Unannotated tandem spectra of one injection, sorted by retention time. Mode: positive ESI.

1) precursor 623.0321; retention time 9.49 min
204.977 (50), 269.939 (65), 287.944 (76), 289.944 (58), 291.939 (48), 311.940 (58), 331.956 (120), 351.956 (85), 393.969 (192), 413.974 (141), 415.970 (144), 455.987 (231), 475.995 (242), 477.991 (334), 540.005 (950), 541.010 (141), 558.018 (238), 623.033 (999)

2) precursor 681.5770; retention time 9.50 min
95.084 (139), 137.088 (97), 151.104 (96), 163.115 (127), 189.159 (127), 190.118 (242), 192.137 (283), 201.159 (150), 262.099 (158), 264.120 (999), 264.263 (144), 282.133 (373), 282.273 (199), 283.136 (100), 300.295 (120), 437.336 (144), 666.625 (103), 679.481 (169)

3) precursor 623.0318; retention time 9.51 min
204.971 (56), 289.943 (49), 331.952 (114), 351.960 (99), 354.941 (50), 393.968 (234), 395.971 (72), 413.973 (140), 415.972 (102), 455.986 (246), 457.980 (74), 475.995 (228), 477.987 (377), 540.006 (999), 541.008 (82), 558.017 (361), 559.018 (50), 623.034 (954)

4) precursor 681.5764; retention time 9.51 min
159.114 (87), 163.144 (91), 181.157 (125), 189.124 (87), 189.161 (120), 190.119 (141), 191.100 (93), 218.116 (121), 219.138 (92), 236.123 (137), 264.120 (999), 265.123 (114), 282.133 (357), 282.275 (189), 411.362 (92), 453.344 (115), 455.348 (90), 577.435 (93)

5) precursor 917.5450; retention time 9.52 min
520.249 (477), 521.251 (205), 533.255 (509), 548.275 (243), 551.258 (213), 591.261 (256), 592.268 (535), 593.271 (999), 594.276 (408), 605.236 (529), 606.240 (278), 607.252 (230), 623.247 (284), 641.255 (250), 801.457 (349), 899.533 (247), 901.540 (329), 917.550 (439)

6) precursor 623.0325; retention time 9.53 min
287.946 (63), 289.942 (115), 311.946 (106), 331.952 (157), 351.957 (142), 353.956 (67), 393.969 (296), 413.972 (176), 415.970 (161), 455.985 (228), 457.977 (65), 475.993 (216), 477.988 (469), 478.989 (76), 540.004 (999), 541.001 (69), 558.017 (346), 623.033 (980)

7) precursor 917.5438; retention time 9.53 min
520.242 (331), 533.253 (471), 548.278 (207), 591.252 (237), 592.269 (535), 593.274 (999), 594.277 (328), 605.236 (245), 607.255 (221), 609.269 (202), 623.218 (455), 641.213 (183), 773.432 (158), 789.416 (209), 883.538 (162), 899.529 (241), 901.551 (302), 917.546 (474)

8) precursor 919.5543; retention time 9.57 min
520.246 (375), 551.272 (299), 575.272 (253), 591.264 (410), 592.267 (407), 593.273 (999), 594.275 (521), 608.267 (230), 609.266 (304), 623.211 (416), 641.226 (279), 641.264 (221), 705.342 (422), 706.339 (286), 900.547 (227), 901.538 (370), 917.546 (290), 919.549 (704)

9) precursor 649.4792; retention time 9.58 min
95.087 (18), 147.034 (17), 147.114 (19), 148.046 (17), 182.123 (17), 204.109 (166), 205.111 (23), 222.121 (36), 255.233 (17), 285.140 (17), 397.259 (20), 468.356 (184), 469.363 (31), 470.362 (22), 632.485 (22), 646.501 (18), 647.509 (47), 649.480 (999)

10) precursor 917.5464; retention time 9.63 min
520.242 (291), 548.277 (169), 551.269 (152), 591.264 (160), 592.267 (174), 593.274 (495), 594.273 (166), 606.294 (161), 607.248 (169), 701.335 (140), 745.362 (999), 746.361 (521), 747.358 (178), 883.533 (154), 899.522 (124), 901.552 (168), 915.532 (155), 917.546 (850)

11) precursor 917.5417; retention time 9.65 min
533.253 (188), 551.265 (131), 575.262 (134), 592.264 (163), 593.280 (690), 594.273 (234), 608.262 (144), 609.274 (115), 623.246 (198), 639.274 (186), 745.363 (351), 746.361 (139), 747.380 (153), 857.531 (163), 899.537 (117), 901.554 (188), 902.550 (115), 917.544 (999)

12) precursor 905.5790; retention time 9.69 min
567.261 (415), 568.264 (168), 592.265 (46), 593.271 (182), 594.281 (51), 595.273 (59), 609.275 (39), 626.271 (306), 627.281 (999), 628.286 (297), 629.285 (80), 631.252 (79), 885.556 (110), 886.556 (48), 901.538 (34), 902.539 (53), 903.559 (147), 905.581 (722)

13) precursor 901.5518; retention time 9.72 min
163.109 (221), 519.239 (201), 520.241 (321), 533.255 (485), 548.278 (199), 563.234 (280), 591.260 (448), 592.267 (386), 593.279 (999), 594.283 (301), 607.254 (255), 608.258 (159), 609.264 (218), 814.498 (170), 883.529 (229), 885.547 (374), 886.547 (179), 901.546 (839)

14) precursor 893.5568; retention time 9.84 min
539.241 (999), 540.243 (406), 541.246 (80), 555.240 (31), 583.233 (37), 584.231 (26), 614.253 (25), 615.258 (182), 616.260 (61), 893.559 (132)

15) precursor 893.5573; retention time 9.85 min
538.233 (20), 539.240 (999), 540.245 (379), 541.244 (88), 583.225 (27), 614.246 (32), 615.256 (154), 616.261 (62), 893.557 (145)

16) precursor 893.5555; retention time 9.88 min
539.242 (999), 540.243 (360), 541.245 (57), 583.232 (29), 614.249 (37), 615.256 (160), 616.262 (81), 893.552 (140)

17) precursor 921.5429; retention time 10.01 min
537.253 (378), 538.253 (320), 539.263 (140), 556.227 (375), 565.234 (147), 583.210 (316), 625.262 (493), 626.230 (180), 626.263 (160), 641.247 (170), 643.241 (999), 644.248 (245), 901.539 (176), 901.569 (171), 903.553 (172), 917.558 (181), 919.556 (415), 921.544 (511)

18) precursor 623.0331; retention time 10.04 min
269.938 (56), 289.941 (75), 290.003 (63), 290.930 (108), 291.934 (88), 292.925 (63), 329.951 (82), 331.955 (103), 393.970 (126), 413.975 (69), 455.987 (121), 457.984 (80), 475.994 (116), 477.987 (302), 540.008 (829), 541.006 (132), 558.021 (224), 623.033 (999)

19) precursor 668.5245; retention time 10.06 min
163.109 (486), 164.105 (77), 189.162 (169), 205.192 (81), 313.172 (160), 314.178 (109), 339.161 (280), 539.370 (275), 579.475 (175), 580.487 (85), 587.447 (89), 605.458 (999), 606.459 (450), 607.456 (172), 622.024 (128), 623.470 (207), 624.461 (111), 625.470 (78)

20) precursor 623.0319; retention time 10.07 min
163.110 (101), 248.982 (96), 269.934 (104), 331.954 (142), 333.953 (124), 351.955 (102), 391.967 (85), 393.973 (242), 413.972 (313), 415.967 (160), 455.983 (404), 475.996 (128), 477.988 (338), 540.004 (999), 542.006 (87), 558.020 (410), 605.450 (230), 623.036 (762)

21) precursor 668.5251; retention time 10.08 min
163.110 (328), 164.115 (38), 311.162 (39), 313.176 (186), 339.158 (144), 357.170 (49), 525.435 (43), 539.376 (150), 540.376 (66), 577.463 (45), 579.485 (110), 580.482 (42), 605.458 (999), 606.459 (441), 607.459 (97), 623.464 (372), 624.473 (184), 625.461 (63)

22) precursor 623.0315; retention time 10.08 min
247.929 (124), 285.952 (94), 287.946 (79), 331.955 (162), 393.975 (146), 394.970 (91), 413.973 (160), 415.973 (171), 455.987 (171), 475.996 (157), 477.990 (405), 478.971 (94), 538.003 (81), 540.005 (999), 541.010 (128), 558.017 (290), 605.456 (145), 623.034 (934)

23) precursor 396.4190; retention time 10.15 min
102.088 (89), 110.099 (48), 143.087 (75), 147.113 (47), 148.082 (59), 148.114 (50), 149.124 (52), 161.130 (73), 172.167 (48), 191.106 (64), 199.149 (56), 204.171 (53), 228.229 (48), 275.271 (54), 280.121 (84), 313.286 (49), 317.181 (48), 396.414 (999)

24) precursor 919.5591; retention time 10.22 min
591.254 (122), 592.266 (125), 593.282 (350), 594.288 (184), 608.268 (115), 621.238 (174), 635.285 (165), 673.304 (241), 674.307 (107), 679.320 (131), 691.312 (999), 692.315 (315), 693.313 (150), 901.542 (226), 902.557 (247), 903.583 (154), 904.571 (142), 919.554 (632)

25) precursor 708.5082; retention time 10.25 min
123.076 (58), 243.196 (72), 423.360 (336), 424.361 (76), 439.201 (259), 440.206 (89), 495.268 (920), 496.267 (368), 497.270 (63), 551.326 (978), 552.331 (398), 553.327 (55), 607.392 (999), 608.397 (462), 609.398 (100), 663.457 (777), 664.456 (250), 665.471 (156)

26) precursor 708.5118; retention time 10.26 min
383.140 (26), 423.361 (42), 439.202 (192), 440.202 (45), 495.266 (945), 496.267 (272), 497.272 (54), 551.327 (999), 552.332 (304), 553.336 (66), 607.391 (732), 608.394 (326), 609.396 (66), 663.455 (404), 664.456 (182), 665.463 (56)

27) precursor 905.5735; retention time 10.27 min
534.253 (101), 539.244 (291), 549.207 (89), 576.265 (88), 590.241 (109), 591.263 (110), 592.270 (112), 593.275 (346), 609.265 (272), 610.246 (110), 625.264 (135), 627.250 (606), 628.249 (230), 843.584 (86), 845.560 (127), 889.579 (111), 903.560 (420), 905.577 (999)

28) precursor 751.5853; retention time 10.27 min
170.989 (63), 189.128 (91), 191.072 (65), 243.132 (70), 259.164 (364), 260.173 (340), 261.182 (999), 262.181 (255), 437.352 (73), 495.262 (175), 513.392 (120), 520.279 (59), 607.391 (95), 664.454 (90), 685.434 (193), 749.559 (168), 749.618 (61), 751.580 (432)

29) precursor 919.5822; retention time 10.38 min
534.261 (122), 563.263 (166), 578.285 (230), 581.275 (399), 582.273 (104), 591.258 (200), 593.273 (107), 609.267 (196), 622.270 (215), 640.293 (285), 641.296 (799), 642.295 (452), 901.530 (113), 901.554 (135), 902.541 (185), 903.551 (113), 917.538 (231), 919.592 (999)

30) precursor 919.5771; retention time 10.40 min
534.214 (79), 535.232 (101), 536.238 (75), 578.290 (106), 581.274 (466), 582.283 (142), 593.273 (153), 594.281 (92), 609.261 (124), 627.236 (77), 635.295 (140), 636.281 (81), 640.291 (372), 641.297 (999), 642.298 (276), 841.523 (95), 901.529 (171), 917.526 (195)

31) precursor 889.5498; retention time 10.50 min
533.249 (71), 534.259 (74), 539.242 (999), 540.247 (217), 551.229 (259), 552.231 (167), 553.229 (64), 592.265 (72), 593.275 (528), 594.275 (212), 609.268 (114), 610.239 (156), 611.249 (604), 612.251 (190), 615.257 (499), 616.260 (77), 887.564 (117), 889.547 (371)

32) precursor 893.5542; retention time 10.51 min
539.240 (999), 540.245 (372), 541.248 (78), 542.240 (20), 551.233 (25), 583.230 (52), 584.229 (25), 611.259 (35), 615.253 (308), 616.259 (108), 890.556 (23), 893.551 (209)

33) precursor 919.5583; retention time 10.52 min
477.258 (279), 506.256 (191), 507.266 (202), 535.251 (197), 536.243 (249), 563.265 (349), 578.288 (606), 579.274 (234), 591.254 (250), 604.265 (272), 622.271 (363), 623.282 (242), 635.283 (167), 641.293 (504), 901.536 (433), 902.548 (187), 917.545 (279), 919.554 (999)

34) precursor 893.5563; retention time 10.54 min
538.233 (21), 539.239 (999), 540.245 (361), 541.246 (60), 555.228 (20), 583.230 (36), 611.247 (26), 614.245 (29), 615.258 (359), 616.258 (136), 617.262 (36), 889.544 (21), 890.527 (20), 893.556 (297)

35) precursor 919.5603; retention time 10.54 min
503.244 (169), 506.270 (226), 535.261 (198), 536.237 (173), 537.245 (201), 563.264 (336), 578.287 (481), 579.271 (209), 604.270 (186), 622.277 (437), 623.281 (173), 640.289 (177), 641.302 (285), 901.541 (307), 902.544 (197), 903.555 (193), 917.561 (235), 919.555 (999)

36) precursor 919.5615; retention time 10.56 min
492.259 (201), 506.267 (210), 518.234 (275), 535.261 (222), 563.254 (244), 578.281 (329), 579.289 (246), 591.251 (203), 609.271 (204), 622.276 (394), 623.277 (335), 639.282 (406), 640.289 (244), 641.292 (465), 901.546 (302), 902.551 (406), 917.576 (264), 919.562 (999)

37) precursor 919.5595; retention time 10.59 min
536.241 (244), 564.266 (161), 565.240 (170), 578.299 (150), 579.255 (400), 593.282 (147), 607.245 (175), 621.234 (178), 622.276 (199), 623.227 (193), 639.260 (224), 639.287 (304), 640.291 (228), 641.231 (182), 901.555 (200), 902.549 (153), 917.585 (360), 919.555 (999)

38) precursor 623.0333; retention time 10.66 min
125.991 (176), 243.932 (95), 269.932 (96), 287.945 (156), 289.936 (95), 311.951 (152), 331.957 (139), 393.965 (223), 413.979 (212), 415.967 (341), 439.350 (91), 455.980 (149), 456.557 (89), 475.994 (176), 477.987 (318), 540.004 (999), 558.016 (325), 623.029 (981)

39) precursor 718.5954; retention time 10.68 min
95.048 (100), 189.161 (55), 225.218 (51), 228.101 (54), 234.161 (69), 243.283 (58), 251.236 (78), 361.138 (56), 388.271 (52), 411.368 (64), 412.365 (61), 415.277 (83), 416.270 (64), 459.291 (160), 715.529 (90), 715.593 (54), 716.583 (50), 718.597 (999)

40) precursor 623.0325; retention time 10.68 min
245.934 (100), 287.949 (160), 329.953 (135), 333.949 (98), 349.961 (125), 352.947 (132), 393.976 (180), 413.979 (270), 415.968 (184), 455.985 (178), 475.993 (284), 477.993 (429), 493.993 (103), 540.009 (730), 541.010 (166), 558.013 (454), 621.408 (129), 623.033 (999)

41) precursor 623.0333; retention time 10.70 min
267.942 (87), 290.927 (107), 331.952 (243), 351.957 (96), 371.968 (94), 393.971 (282), 394.968 (100), 413.975 (239), 415.968 (255), 439.292 (88), 455.988 (126), 457.984 (118), 475.998 (103), 477.988 (519), 540.005 (999), 541.023 (184), 558.016 (354), 623.033 (697)

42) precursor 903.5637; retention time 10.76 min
460.227 (201), 492.252 (341), 493.253 (129), 505.221 (150), 519.237 (412), 520.246 (960), 521.246 (348), 548.276 (220), 575.270 (200), 591.260 (229), 593.272 (195), 606.282 (867), 607.284 (317), 635.291 (205), 703.364 (118), 886.570 (202), 901.545 (118), 903.570 (999)

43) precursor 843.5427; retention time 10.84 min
121.091 (55), 257.116 (48), 359.245 (48), 430.342 (47), 477.262 (60), 492.247 (48), 503.243 (488), 504.243 (314), 521.254 (272), 522.262 (64), 564.227 (48), 565.243 (999), 566.241 (356), 567.250 (62), 665.579 (54), 689.563 (55), 745.584 (46), 843.544 (112)

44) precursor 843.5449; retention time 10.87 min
109.100 (28), 167.084 (25), 177.160 (28), 191.100 (24), 209.063 (25), 491.202 (23), 503.238 (492), 503.419 (24), 504.244 (160), 504.414 (25), 505.204 (27), 505.268 (26), 506.243 (30), 521.242 (117), 564.233 (37), 565.242 (999), 566.245 (276), 567.244 (83)

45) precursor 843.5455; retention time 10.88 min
211.135 (26), 249.144 (39), 253.194 (27), 453.260 (26), 468.388 (23), 491.182 (26), 492.218 (45), 503.244 (536), 504.257 (136), 505.249 (33), 521.255 (148), 522.257 (30), 564.242 (37), 565.242 (999), 566.246 (352), 567.251 (97), 681.471 (26), 843.539 (137)

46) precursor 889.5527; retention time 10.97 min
533.216 (210), 534.219 (50), 534.261 (43), 551.222 (74), 561.215 (92), 575.254 (38), 592.262 (78), 593.239 (999), 594.243 (324), 595.234 (73), 608.252 (49), 609.265 (46), 610.247 (90), 611.248 (463), 612.247 (172), 613.249 (35), 887.570 (325), 889.562 (137)

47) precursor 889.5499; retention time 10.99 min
517.214 (33), 533.215 (164), 534.222 (99), 551.219 (39), 552.228 (42), 561.213 (104), 592.272 (60), 593.241 (999), 594.239 (332), 595.257 (44), 610.236 (99), 611.253 (411), 612.250 (181), 613.256 (54), 828.529 (38), 869.565 (46), 871.560 (40), 887.566 (157)

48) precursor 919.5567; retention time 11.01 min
503.236 (203), 517.228 (327), 537.249 (257), 551.228 (190), 552.238 (612), 579.220 (289), 580.227 (188), 595.249 (166), 621.230 (190), 622.228 (200), 625.259 (171), 639.248 (906), 640.248 (466), 641.256 (199), 832.549 (304), 901.565 (189), 902.560 (216), 919.564 (999)

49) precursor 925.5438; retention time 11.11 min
551.207 (116), 553.227 (127), 555.226 (82), 571.240 (86), 585.239 (109), 596.197 (92), 627.225 (175), 628.226 (85), 629.241 (248), 630.237 (148), 645.227 (395), 646.243 (163), 647.239 (338), 648.253 (135), 649.249 (91), 683.298 (84), 923.537 (161), 925.554 (999)

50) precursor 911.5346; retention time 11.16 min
205.104 (65), 540.236 (51), 553.198 (51), 555.231 (81), 557.209 (62), 574.217 (50), 583.204 (94), 584.141 (54), 584.193 (68), 601.189 (61), 616.246 (64), 619.235 (63), 633.231 (999), 634.233 (246), 810.569 (52), 908.542 (89), 909.546 (334), 911.529 (218)

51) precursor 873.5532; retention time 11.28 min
211.089 (25), 219.165 (27), 255.117 (24), 503.251 (29), 533.241 (30), 535.231 (474), 536.237 (180), 537.229 (24), 592.267 (26), 594.248 (233), 594.828 (26), 595.254 (999), 596.263 (320), 597.256 (64), 634.233 (23), 689.502 (26), 871.578 (29), 873.554 (420)

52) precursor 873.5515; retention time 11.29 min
461.190 (22), 535.233 (643), 536.236 (255), 537.236 (45), 563.221 (26), 567.265 (28), 593.271 (29), 594.246 (264), 595.252 (999), 596.256 (423), 597.265 (65), 873.552 (424)

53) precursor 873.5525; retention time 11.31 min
503.245 (23), 535.231 (626), 536.236 (157), 537.243 (43), 568.268 (23), 592.267 (25), 593.268 (22), 594.244 (285), 595.253 (999), 596.254 (347), 597.258 (57), 598.266 (21), 873.550 (525)

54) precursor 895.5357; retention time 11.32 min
213.071 (27), 371.168 (20), 391.337 (23), 540.207 (36), 541.219 (999), 542.222 (351), 543.222 (65), 544.223 (46), 546.224 (27), 585.208 (52), 616.219 (23), 617.236 (270), 618.232 (115), 619.257 (22), 891.584 (32), 895.523 (123)

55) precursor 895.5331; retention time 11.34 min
173.148 (64), 343.214 (51), 540.242 (53), 541.215 (999), 542.221 (306), 543.234 (63), 597.459 (51), 605.240 (93), 617.229 (331), 891.578 (81), 892.697 (56), 895.526 (98)

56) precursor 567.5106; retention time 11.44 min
156.062 (60), 175.143 (45), 213.087 (46), 265.146 (50), 270.273 (43), 281.293 (97), 282.275 (999), 283.282 (266), 284.289 (49), 299.304 (239), 309.331 (190), 310.308 (910), 311.314 (280), 327.336 (179), 328.349 (64), 412.955 (45), 565.568 (77), 567.510 (367)

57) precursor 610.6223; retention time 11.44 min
143.078 (31), 157.923 (35), 281.294 (233), 282.278 (824), 283.281 (260), 284.285 (33), 299.304 (470), 300.313 (92), 309.280 (30), 309.326 (157), 310.307 (999), 311.310 (167), 312.315 (49), 327.335 (397), 328.339 (208), 333.143 (32), 565.560 (140), 566.571 (94)

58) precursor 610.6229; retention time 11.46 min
281.294 (211), 282.276 (999), 283.280 (142), 299.303 (315), 300.308 (106), 301.305 (21), 309.324 (181), 310.308 (863), 311.310 (182), 312.324 (22), 327.336 (273), 328.343 (40), 565.566 (185), 566.564 (37)

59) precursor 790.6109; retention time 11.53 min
130.160 (93), 146.016 (126), 231.212 (82), 238.178 (48), 307.272 (54), 340.274 (76), 398.281 (48), 416.349 (62), 420.269 (302), 421.275 (75), 722.626 (999), 723.628 (703), 724.541 (47), 724.641 (191), 725.636 (58)

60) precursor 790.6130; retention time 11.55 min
104.981 (84), 188.170 (68), 420.271 (222), 421.200 (50), 421.278 (82), 569.338 (51), 722.622 (999), 723.630 (658), 724.629 (204), 764.587 (51), 788.457 (56)

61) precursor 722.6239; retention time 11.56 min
139.074 (48), 172.105 (63), 319.144 (49), 338.279 (51), 382.287 (51), 722.631 (999)

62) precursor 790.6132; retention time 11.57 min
165.085 (57), 176.020 (52), 184.122 (54), 185.090 (51), 232.148 (56), 257.152 (57), 300.202 (51), 402.263 (58), 413.289 (54), 420.269 (286), 421.283 (48), 722.628 (999), 723.633 (480), 724.615 (63), 724.652 (74), 787.526 (55), 788.600 (59), 790.608 (87)

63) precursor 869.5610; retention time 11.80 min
356.078 (61), 368.268 (58), 533.252 (594), 534.256 (243), 535.256 (89), 539.394 (62), 592.267 (557), 593.274 (999), 594.278 (378), 869.550 (707)

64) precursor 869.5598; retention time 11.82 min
95.083 (70), 153.087 (70), 191.174 (44), 330.274 (60), 432.357 (60), 492.176 (49), 532.227 (53), 533.255 (522), 534.130 (44), 534.253 (119), 545.270 (46), 592.263 (297), 593.277 (999), 594.275 (358), 595.288 (159), 869.559 (642)

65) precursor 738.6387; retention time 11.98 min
163.106 (33), 241.208 (37), 305.130 (28), 325.230 (40), 347.278 (34), 425.260 (32), 437.341 (999), 438.346 (491), 439.347 (109), 449.276 (29), 460.306 (29), 462.343 (25), 606.512 (33), 735.430 (28), 735.476 (28), 735.581 (30)

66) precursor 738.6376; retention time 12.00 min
249.117 (33), 271.159 (29), 343.284 (26), 389.233 (28), 437.342 (999), 438.345 (408), 439.350 (101), 735.465 (36), 735.596 (33)

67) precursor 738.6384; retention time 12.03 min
167.146 (55), 171.024 (48), 202.159 (58), 224.133 (52), 428.337 (58), 437.338 (999), 438.341 (406), 439.341 (83), 473.343 (49), 669.315 (52), 735.606 (103), 736.619 (66)

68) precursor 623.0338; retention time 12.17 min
204.971 (82), 287.944 (72), 291.937 (94), 331.958 (57), 333.948 (59), 351.959 (66), 353.952 (65), 393.971 (219), 413.977 (131), 415.972 (140), 455.985 (145), 475.990 (223), 477.989 (422), 478.985 (85), 540.005 (927), 541.007 (102), 558.017 (297), 623.032 (999)

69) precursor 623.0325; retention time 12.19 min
289.940 (63), 291.939 (62), 311.950 (65), 331.954 (121), 333.948 (74), 349.961 (62), 351.959 (82), 393.970 (253), 395.965 (61), 413.978 (105), 415.969 (192), 455.989 (157), 475.992 (193), 477.990 (395), 540.007 (999), 541.009 (115), 558.018 (404), 623.034 (776)

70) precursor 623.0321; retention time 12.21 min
204.972 (67), 269.938 (69), 289.940 (58), 331.954 (184), 333.947 (54), 351.960 (95), 352.947 (53), 393.967 (233), 413.979 (126), 415.970 (99), 455.986 (256), 457.984 (69), 475.995 (183), 477.990 (424), 540.005 (915), 541.008 (137), 558.016 (364), 623.030 (999)

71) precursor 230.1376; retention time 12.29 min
107.059 (213), 119.056 (25), 124.083 (755), 125.083 (30), 131.056 (57), 148.084 (872), 149.082 (201), 172.085 (95), 173.083 (103), 188.102 (45), 189.109 (227), 190.113 (38), 191.085 (29), 191.112 (51), 199.093 (26), 212.235 (39), 213.114 (67), 230.138 (999)

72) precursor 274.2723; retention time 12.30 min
102.096 (40), 106.083 (114), 108.043 (35), 125.072 (43), 149.090 (51), 164.865 (39), 186.089 (32), 186.875 (34), 190.108 (62), 213.109 (53), 216.158 (55), 221.873 (34), 230.139 (64), 254.245 (64), 256.140 (34), 256.260 (259), 272.133 (38), 274.271 (999)

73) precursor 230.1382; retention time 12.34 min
107.057 (162), 108.063 (39), 124.084 (586), 125.086 (82), 134.104 (21), 146.067 (24), 147.018 (20), 148.085 (213), 149.080 (185), 150.084 (44), 172.083 (37), 174.080 (22), 188.079 (18), 189.110 (148), 190.115 (49), 213.121 (20), 228.037 (19), 230.138 (999)

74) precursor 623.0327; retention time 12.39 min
287.947 (63), 289.940 (51), 331.952 (88), 333.948 (46), 351.960 (87), 353.957 (54), 393.968 (212), 395.965 (58), 413.977 (166), 415.972 (137), 455.985 (164), 457.984 (66), 475.993 (196), 477.988 (359), 540.006 (999), 541.007 (98), 558.015 (316), 623.032 (852)

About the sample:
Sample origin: Atta texana
MS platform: maXis
Material: fungus garden
Setting: fungus garden layer C
Extract: dichloromethane-methanol (2:1)
Method: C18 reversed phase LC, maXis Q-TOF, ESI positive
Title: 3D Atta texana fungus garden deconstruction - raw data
